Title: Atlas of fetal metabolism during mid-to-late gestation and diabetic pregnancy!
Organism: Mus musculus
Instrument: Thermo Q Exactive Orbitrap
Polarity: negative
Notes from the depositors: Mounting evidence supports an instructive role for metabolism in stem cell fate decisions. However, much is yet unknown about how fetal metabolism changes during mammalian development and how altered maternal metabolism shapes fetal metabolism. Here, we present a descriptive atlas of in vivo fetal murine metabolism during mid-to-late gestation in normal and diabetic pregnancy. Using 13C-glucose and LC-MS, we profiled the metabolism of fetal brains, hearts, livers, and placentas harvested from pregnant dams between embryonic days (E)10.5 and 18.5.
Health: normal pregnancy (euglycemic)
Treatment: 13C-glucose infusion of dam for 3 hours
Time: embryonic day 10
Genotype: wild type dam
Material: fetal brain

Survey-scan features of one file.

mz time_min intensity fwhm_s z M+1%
202.0022 8.08 3.0e4 21 - -
158.1254 8.08 1.8e4 65 - -
178.0531 8.13 2.2e5 19 - -
334.1246 8.13 1.2e5 19 - -
175.0366 8.13 9.8e4 19 - -
182.9714 8.13 9.2e4 868 - -
182.8965 8.13 8.5e4 25 - -
243.9589 8.13 8.4e4 28 - -
132.0234 8.13 7.6e4 19 - -
315.0800 8.13 7.4e4 31 - -
673.2447 8.13 5.8e4 16 - -
131.0811 8.13 5.2e4 19 - -
490.1791 8.13 5.1e4 13 - -
213.0159 8.13 5.0e4 25 - -
526.1920 8.13 4.6e4 16 - -
160.0066 8.13 4.3e4 13 - -
117.0090 8.13 3.2e4 16 - -
318.0901 8.13 3.0e4 18 - -
160.0663 8.13 2.7e4 13 - -
182.9778 8.13 2.4e4 60 - -
500.1525 8.13 2.4e4 18 - -
296.0813 8.13 2.1e4 16 - -
267.0726 8.13 2.1e4 19 - -
170.0810 8.13 1.9e4 51 - -
250.1441 8.13 1.6e4 48 - -
114.0182 8.19 2.3e5 22 1 11
142.0495 8.19 1.6e5 28 - -
177.0393 8.19 7.4e4 34 - -
301.0644 8.19 7.4e4 16 - -
116.0055 8.19 6.6e4 19 - -
321.0865 8.19 5.1e4 22 - -
357.1057 8.19 5.0e4 16 - -
89.0423 8.19 4.3e4 22 - -
316.0832 8.19 3.5e4 28 - -
241.2163 8.19 2.3e4 68 - -
300.0480 8.24 2.2e5 22 1 14
315.0951 8.24 2.1e5 16 1 24
131.0335 8.24 1.8e5 25 1 16
132.0124 8.24 1.2e5 13 1 17
132.0698 8.24 1.1e5 22 - -
181.0131 8.24 9.1e4 26 - -
182.0420 8.24 9.1e4 19 - -
133.0258 8.24 4.4e4 16 - -
247.0386 8.24 4.0e4 22 - -
303.0713 8.24 3.9e4 13 - -
365.1085 8.24 3.7e4 16 - -
191.0075 8.24 3.6e4 32 - -
236.0767 8.24 3.0e4 16 - -
136.0394 8.24 2.2e4 31 - -
366.0665 8.30 1.2e5 16 - -
154.0108 8.30 7.8e4 16 - -
374.0848 8.30 5.3e4 16 - -
392.0953 8.30 5.1e4 16 - -
243.0977 8.30 4.9e4 19 - -
306.0495 8.30 4.3e4 16 - -
264.0401 8.30 4.2e4 13 - -
182.9458 8.30 2.2e4 62 - -
216.0179 8.30 2.0e4 13 - -
487.0981 8.35 1.2e5 19 - -
162.0394 8.35 9.2e4 19 - -
384.0770 8.35 8.1e4 16 - -
304.0601 8.35 7.0e4 19 - -
558.0621 8.35 4.6e4 16 - -
190.9924 8.35 4.3e4 35 - -
208.0453 8.35 4.1e4 42 - -
147.0111 8.35 3.4e4 32 - -
328.0574 8.35 2.9e4 13 - -
144.0288 8.35 2.4e4 19 - -
127.9976 8.35 1.6e4 12 - -
293.9965 8.35 1.6e4 22 - -
274.1039 8.40 2.5e5 19 1 15
429.0566 8.40 1.5e5 22 - -
99.0073 8.40 1.5e5 41 - -
390.9803 8.40 1.1e5 32 1 26
337.0404 8.40 1.0e5 22 - -
355.0508 8.40 9.5e4 29 - -
280.1030 8.40 8.2e4 19 - -
191.0096 8.40 8.0e4 29 - -
372.9697 8.40 7.3e4 35 - -
83.0124 8.40 7.1e4 35 - -
203.0660 8.40 5.3e4 22 - -
149.0326 8.40 4.7e4 35 - -
191.0907 8.40 4.2e4 32 - -
248.9829 8.40 3.6e4 13 - -
152.9791 8.40 3.6e4 32 - -
243.0867 8.40 3.1e4 19 - -
314.9572 8.40 3.0e4 13 - -
389.9842 8.40 3.0e4 29 - -
496.0864 8.40 2.8e4 13 - -
213.0006 8.40 2.5e4 29 - -
162.0217 8.40 2.1e4 16 - -
217.0148 8.40 1.9e4 22 - -
273.0011 8.45 2.2e5 16 - -
291.0116 8.45 2.2e5 19 - -
85.0280 8.45 2.1e5 38 - -
409.0418 8.45 1.4e5 22 - -
393.0935 8.45 1.4e5 22 - -
366.0423 8.45 1.1e5 16 - -
313.0032 8.45 8.1e4 35 - -
210.1104 8.45 7.3e4 16 - -
147.0752 8.45 6.0e4 32 - -
260.0227 8.45 5.7e4 22 - -
147.0083 8.45 5.0e4 41 - -
391.0313 8.45 4.4e4 19 - -
503.0445 8.45 4.3e4 13 - -
408.0454 8.45 4.3e4 16 - -
129.0568 8.45 4.1e4 32 - -
292.0091 8.45 3.7e4 13 - -
415.0753 8.45 3.6e4 22 - -
129.0012 8.45 3.3e4 35 - -
185.0265 8.45 3.3e4 121 - -
424.0361 8.45 3.3e4 26 - -
468.9575 8.45 1.8e4 26 - -
323.0276 8.51 2.3e5 22 1 29
427.0521 8.51 1.7e5 19 1 15
144.0050 8.51 1.0e5 63 - -
115.0021 8.51 8.5e4 29 - -
182.9560 8.51 7.5e4 35 - -
604.1285 8.51 6.9e4 16 - -
147.0224 8.51 4.4e4 22 - -
129.0372 8.51 4.1e4 36 - -
517.1104 8.51 3.9e4 26 - -
190.9877 8.51 3.9e4 38 - -
426.0552 8.51 3.9e4 19 - -
326.0377 8.51 3.8e4 19 - -
328.0443 8.51 3.3e4 19 - -
209.0618 8.51 3.1e4 32 - -
313.0434 8.51 2.5e4 16 - -
306.5459 8.51 2.5e4 13 - -
481.0292 8.51 2.5e4 13 - -
635.0719 8.51 2.3e4 13 - -
184.9529 8.51 2.3e4 19 - -
247.9746 8.51 2.2e4 22 - -
443.0122 8.51 2.1e4 13 - -
182.9766 8.51 2.1e4 490 - -
205.1588 8.51 2.0e4 38 - -
626.1103 8.51 1.7e4 13 - -
336.0327 8.51 1.5e4 13 - -
200.0021 8.51 1.3e4 35 - -
443.0450 8.56 2.2e5 19 - -
614.0994 8.56 1.8e5 16 1 50
130.0607 8.56 1.7e5 19 - -
843.1345 8.56 1.5e5 13 - -
817.1083 8.56 1.4e5 19 1 39
303.5359 8.56 1.4e5 19 - -
211.0245 8.56 1.3e5 19 - -
112.0389 8.56 1.3e5 29 - -
258.0377 8.56 1.2e5 22 - -
122.0233 8.56 1.2e5 32 - -
429.0313 8.56 1.2e5 23 - -
637.0563 8.56 1.1e5 16 - -
654.0812 8.56 1.0e5 19 - -
304.0373 8.56 9.3e4 16 2 52
191.0466 8.56 7.6e4 32 - -
190.9476 8.56 6.9e4 26 - -
289.9941 8.56 6.8e4 16 - -
305.0408 8.56 6.6e4 16 - -
865.1158 8.56 6.6e4 13 - -
499.0403 8.56 5.1e4 19 - -
146.9807 8.56 4.7e4 29 - -
265.9854 8.56 4.4e4 22 - -
617.1096 8.56 4.1e4 16 - -
231.9974 8.56 4.0e4 22 - -
129.0335 8.56 4.0e4 32 - -
94.9915 8.56 3.9e4 51 - -
128.9786 8.56 3.2e4 35 - -
848.0922 8.56 3.0e4 13 - -
208.9485 8.56 3.0e4 22 - -
102.9687 8.56 2.5e4 13 - -
250.0076 8.56 2.2e4 19 - -
417.0510 8.56 2.1e4 16 - -
94.9547 8.56 1.9e4 92 - -
147.0037 8.56 1.8e4 32 - -
168.9895 8.61 2.0e5 23 1 19
364.0268 8.61 1.6e5 19 - -
382.0365 8.61 1.4e5 13 - -
273.0375 8.61 1.4e5 23 1 13
171.9995 8.61 1.1e5 23 - -
613.1371 8.61 1.0e5 19 1 34
190.0168 8.61 1.0e5 26 - -
163.0234 8.61 9.4e4 62 - -
182.9904 8.61 8.9e4 90 - -
431.0375 8.61 8.2e4 26 1 31
171.0399 8.61 6.1e4 23 - -
305.5427 8.61 5.8e4 22 - -
430.0343 8.61 5.8e4 22 - -
294.9925 8.61 5.8e4 38 - -
120.0279 8.61 5.5e4 19 - -
421.1152 8.61 5.3e4 29 - -
115.0490 8.61 5.0e4 29 - -
839.0904 8.61 4.3e4 22 1 54
229.0823 8.61 3.9e4 26 - -
105.0178 8.61 3.4e4 94 - -
247.9837 8.61 3.3e4 22 - -
189.0504 8.61 3.0e4 26 - -
616.1476 8.61 2.9e4 19 - -
465.0271 8.61 2.6e4 16 - -
131.0246 8.61 2.4e4 29 - -
113.0423 8.61 2.4e4 19 - -
676.0615 8.61 1.8e4 13 - -
